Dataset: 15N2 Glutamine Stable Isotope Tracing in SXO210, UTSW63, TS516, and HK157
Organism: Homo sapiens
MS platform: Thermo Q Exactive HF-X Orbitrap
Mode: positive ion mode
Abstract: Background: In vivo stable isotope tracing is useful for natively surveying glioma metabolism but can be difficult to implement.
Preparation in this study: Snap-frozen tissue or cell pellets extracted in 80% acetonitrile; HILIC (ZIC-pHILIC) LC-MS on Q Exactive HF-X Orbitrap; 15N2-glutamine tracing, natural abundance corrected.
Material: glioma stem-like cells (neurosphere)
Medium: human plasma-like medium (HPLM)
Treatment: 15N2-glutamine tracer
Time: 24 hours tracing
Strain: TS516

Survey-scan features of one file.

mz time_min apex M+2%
361.182 7.84 5.8e4 -
177.134 7.84 5.1e4 -
187.126 7.84 4.3e4 -
80.049 7.86 3.3e5 -
152.031 7.86 2.8e5 -
205.129 7.86 2.2e5 -
586.029 7.86 2.2e5 -
559.089 7.86 2.2e5 -
602.003 7.86 1.8e5 -
369.019 7.86 1.8e5 -
524.055 7.86 1.5e5 -
131.047 7.86 1.3e5 -
315.114 7.86 1.3e5 -
167.021 7.86 1.3e5 -
317.102 7.86 1.3e5 -
239.094 7.86 1.3e5 -
384.992 7.86 1.2e5 -
711.165 7.86 1.0e5 -
119.089 7.86 8.1e4 -
695.191 7.86 7.5e4 -
250.024 7.86 7.1e4 -
448.116 7.86 6.8e4 -
393.036 7.86 6.2e4 -
134.117 7.86 5.7e4 -
100.075 7.86 5.6e4 -
170.096 7.86 4.9e4 -
77.570 7.86 4.6e4 -
113.071 7.86 4.1e4 -
337.108 7.88 2.8e5 -
708.078 7.88 1.4e5 -
169.098 7.88 1.2e5 -
724.051 7.88 1.1e5 -
382.043 7.88 6.7e4 -
85.041 7.88 5.3e4 -
123.055 7.90 3.3e5 -
225.053 7.90 1.4e5 -
448.996 7.90 1.3e5 -
224.986 7.90 1.1e5 -
417.049 7.90 7.9e4 -
86.060 7.91 2.0e5 -
433.022 7.91 1.5e5 -
428.035 7.91 9.7e4 -
280.946 7.91 8.7e4 -
248.998 7.91 7.3e4 -
208.169 7.91 6.5e4 -
188.092 7.91 5.2e4 -
264.972 7.93 1.5e5 -
345.074 7.93 8.6e4 -
262.110 7.93 5.5e4 -
325.051 7.93 2.8e4 -
96.922 7.95 3.0e5 -
112.895 7.95 2.3e5 -
87.044 7.95 1.3e5 -
114.892 7.95 6.5e4 -
132.102 7.95 6.1e4 -
199.039 7.95 4.7e4 -
172.152 7.95 4.2e4 -
260.906 7.95 3.9e4 -
80.948 7.97 2.6e5 -
473.118 7.97 1.0e5 -
253.044 7.97 6.9e4 -
320.872 7.97 5.8e4 -
124.039 7.97 3.4e4 -
495.100 7.97 3.4e4 -
376.896 7.97 2.8e4 -
87.055 7.99 3.2e5 -
208.972 7.99 1.4e5 -
144.927 7.99 1.0e5 -
347.032 7.99 7.0e4 -
331.059 7.99 6.2e4 -
194.996 7.99 5.3e4 -
244.932 7.99 4.3e4 -
84.063 7.99 3.9e4 -
344.065 7.99 3.7e4 -
186.123 7.99 2.4e4 -
116.034 8.01 1.6e5 -
171.016 8.01 9.0e4 -
160.901 8.01 6.6e4 -
250.956 8.01 6.0e4 -
304.898 8.01 5.7e4 -
338.883 8.01 5.6e4 -
396.842 8.01 4.5e4 -
322.909 8.01 4.1e4 -
518.899 8.01 3.6e4 -
353.026 8.01 3.4e4 -
84.081 8.01 2.7e4 -
100.039 8.01 2.5e4 -
120.003 8.03 1.3e5 -
78.955 8.03 9.7e4 -
104.992 8.03 6.9e4 -
154.016 8.03 4.9e4 -
117.102 8.03 3.8e4 -
269.099 8.03 3.4e4 -
213.159 8.03 2.5e4 -
88.050 8.05 7.8e4 -
104.105 8.05 7.3e4 -
88.021 8.05 4.4e4 -
284.031 8.07 2.4e5 -
228.036 8.07 1.4e5 -
288.104 8.07 4.9e4 -
